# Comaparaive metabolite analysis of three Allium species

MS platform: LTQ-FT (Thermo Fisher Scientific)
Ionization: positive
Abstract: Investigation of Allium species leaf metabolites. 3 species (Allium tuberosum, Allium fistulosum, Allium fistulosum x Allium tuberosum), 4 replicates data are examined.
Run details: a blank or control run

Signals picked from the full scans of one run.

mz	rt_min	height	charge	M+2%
612.212	53.81	1.4e4	-	-
811.907	53.81	1.0e4	-	-
1101.666	53.81	1.0e4	-	-
607.267	53.84	3.3e4	-	-
271.189	53.84	1.7e4	-	-
680.483	53.84	1.7e4	-	-
894.281	53.84	1.5e4	-	-
707.171	53.84	1.4e4	-	-
864.312	53.84	1.1e4	-	-
852.232	53.87	2.3e4	-	-
810.373	53.87	2.1e4	-	-
702.232	53.87	2.0e4	-	-
269.814	53.87	1.5e4	-	-
609.222	53.87	1.3e4	-	-
610.246	53.87	1.3e4	-	-
929.264	53.87	1.1e4	-	-
470.359	53.91	2.8e4	-	-
1072.316	53.91	2.1e4	-	-
963.258	53.91	1.8e4	-	-
1119.737	53.91	1.7e4	-	-
629.182	53.91	1.5e4	-	-
724.144	53.91	1.0e4	-	-
856.212	53.97	5.1e4	-	-
1000.295	53.97	3.8e4	-	-
810.876	53.97	1.8e4	-	-
469.349	53.97	1.5e4	-	-
925.254	54.01	1.6e4	1	-
632.191	54.01	1.3e4	-	-
1038.459	54.01	1.1e4	-	-
1272.790	54.01	9.1e3	-	-
797.403	54.04	2.2e4	-	-
758.280	54.04	2.1e4	-	-
897.610	54.04	1.7e4	-	-
855.188	54.04	1.5e4	-	-
925.302	54.04	1.2e4	-	-
704.197	54.04	1.1e4	-	-
381.037	54.07	4.7e4	-	-
1087.333	54.07	2.2e4	-	-
869.265	54.07	1.6e4	-	-
642.237	54.07	9.5e3	-	-
1271.689	54.10	2.0e4	-	-
1103.712	54.10	1.4e4	-	-
611.303	54.10	1.0e4	-	-
947.205	54.14	4.2e4	-	-
874.184	54.14	2.9e4	-	-
893.281	54.14	2.8e4	-	-
1039.321	54.14	1.5e4	-	-
811.381	54.14	1.3e4	-	-
965.258	54.14	1.2e4	-	-
309.998	54.17	4.5e4	-	-
1013.314	54.17	4.1e4	1	-
235.185	54.17	2.0e4	-	-
903.284	54.17	1.8e4	-	-
866.233	54.17	1.3e4	-	-
643.199	54.17	1.1e4	-	-
776.254	54.17	1.1e4	-	-
810.340	54.17	8.3e3	-	-
1040.489	54.20	4.5e4	1	-
817.268	54.20	9.2e3	-	-
378.042	54.24	5.0e4	-	-
381.036	54.24	4.5e4	-	-
857.209	54.24	4.3e4	-	-
1141.667	54.24	2.4e4	-	-
872.165	54.24	1.8e4	-	-
855.251	54.24	1.6e4	-	-
850.206	54.24	1.4e4	-	-
929.207	54.24	1.2e4	-	-
1125.771	54.24	1.1e4	-	-
927.250	54.24	1.1e4	-	-
966.305	54.27	3.2e4	-	-
1005.251	54.27	2.7e4	-	-
776.218	54.27	2.0e4	-	-
1088.332	54.27	1.9e4	-	-
938.268	54.27	1.9e4	-	-
645.209	54.27	1.8e4	-	-
595.155	54.27	1.3e4	-	-
236.187	54.27	9.5e3	-	-
1078.272	54.30	2.0e4	-	-
1125.730	54.30	1.5e4	-	-
855.190	54.30	1.3e4	-	-
237.188	54.30	1.2e4	-	-
642.201	54.33	2.8e4	-	-
865.252	54.33	2.5e4	-	-
758.280	54.33	2.0e4	-	-
1274.749	54.33	2.0e4	-	-
925.253	54.33	1.7e4	-	-
271.189	54.33	1.7e4	-	-
814.991	54.33	1.6e4	-	-
685.440	54.36	3.2e4	-	-
1073.317	54.36	2.3e4	-	-
1086.332	54.36	2.2e4	-	-
865.295	54.36	1.8e4	-	-
743.196	54.36	1.7e4	-	-
644.221	54.36	1.0e4	-	-
873.162	54.36	8.5e3	-	-
1253.491	54.40	1.4e4	-	-
632.191	54.40	1.2e4	-	-
236.178	54.40	8.7e3	-	-
309.998	54.43	4.3e4	-	-
1004.253	54.43	3.8e4	-	-
723.382	54.43	2.4e4	-	-
963.259	54.43	2.3e4	-	-
871.164	54.43	1.8e4	-	-
704.227	54.43	1.5e4	-	-
792.447	54.43	1.4e4	-	-
1254.546	54.46	3.8e4	-	-
965.304	54.46	3.8e4	-	-
629.185	54.46	2.3e4	-	-
359.751	54.46	1.8e4	-	-
680.484	54.46	1.4e4	-	-
380.043	54.46	1.1e4	-	-
798.167	54.46	1.0e4	-	-
1003.286	54.46	7.8e3	-	-
864.251	54.49	4.9e4	-	-
850.278	54.49	2.5e4	-	-
924.252	54.49	2.1e4	-	-
469.348	54.49	1.3e4	-	-
1146.334	54.49	1.2e4	-	-
865.322	54.49	8.5e3	-	-
891.285	54.53	4.5e4	1	-
1003.253	54.53	3.7e4	-	-
864.293	54.53	2.4e4	-	-
1015.311	54.53	2.2e4	-	-
1021.224	54.53	2.0e4	-	-
1124.758	54.53	1.9e4	-	-
869.269	54.53	1.6e4	-	-
739.377	54.53	1.6e4	-	-
359.743	54.53	1.6e4	-	-
866.247	54.53	1.6e4	-	-
1006.253	54.53	1.4e4	-	-
852.217	54.53	1.2e4	-	-
1012.313	54.56	4.7e4	-	-
1019.226	54.56	2.0e4	-	-
1077.273	54.56	2.0e4	-	-
715.595	54.56	1.8e4	-	-
642.225	54.59	3.0e4	-	-
1001.295	54.59	2.7e4	-	-
685.191	54.59	2.2e4	-	-
894.282	54.59	1.7e4	-	-
703.202	54.59	1.5e4	-	-
929.207	54.59	1.4e4	-	-
815.199	54.59	1.2e4	-	-
926.248	54.59	1.2e4	-	-
1040.324	54.59	1.1e4	-	-
716.216	54.59	9.8e3	-	-
946.208	54.62	4.6e4	-	-
941.291	54.62	4.5e4	-	-
868.266	54.62	2.2e4	-	-
949.204	54.62	1.3e4	-	-
813.374	54.62	7.7e3	-	-
378.042	54.66	4.3e4	-	-
237.188	54.66	1.7e4	-	-
570.830	54.66	1.4e4	-	-
612.158	54.66	7.7e3	-	-
694.500	54.69	2.5e4	-	-
686.443	54.69	1.8e4	-	-
593.148	54.69	1.3e4	-	-
965.256	54.69	1.2e4	-	-
924.230	54.69	1.1e4	-	-
1074.316	54.72	1.9e4	-	-
1073.317	54.72	1.7e4	-	-
663.457	54.72	1.5e4	-	-
893.236	54.72	1.4e4	-	-
998.332	54.72	9.0e3	-	-
461.332	54.75	1.9e4	-	-
924.301	54.75	1.7e4	-	-
1123.545	54.75	1.1e4	-	-
594.159	54.79	2.2e4	-	-
669.177	54.79	1.8e4	-	-
899.640	54.79	1.6e4	-	-
570.327	54.82	1.8e4	-	-
1078.273	54.82	1.5e4	-	-
1039.321	54.82	1.3e4	-	-
236.178	54.82	9.6e3	-	-
776.255	54.82	9.4e3	-	-
889.216	54.82	8.6e3	-	-
309.999	54.85	4.2e4	-	-
701.401	54.85	1.3e4	-	-
1140.703	54.85	6.5e3	-	-
1272.790	54.89	1.5e4	-	-
866.233	54.89	1.3e4	-	-
903.285	54.89	1.2e4	-	-
377.047	54.89	1.1e4	-	-
611.182	54.89	9.3e3	-	-
1126.696	54.92	4.4e4	-	-
1124.725	54.92	3.7e4	1	-
967.302	54.92	2.6e4	-	-
642.201	54.92	2.4e4	-	-
964.261	54.92	1.7e4	-	-
612.211	54.92	1.2e4	-	-
1139.622	54.92	1.1e4	-	-
716.216	54.95	9.9e3	-	-
852.275	54.95	9.7e3	-	-
236.188	54.99	6.1e3	-	-
376.047	55.05	4.9e4	-	-
376.051	55.05	1.7e4	-	-
376.024	55.05	1.5e4	-	-
269.811	55.05	1.3e4	-	-
834.412	55.07	2.5e4	-	-
852.396	55.07	2.5e4	2	-
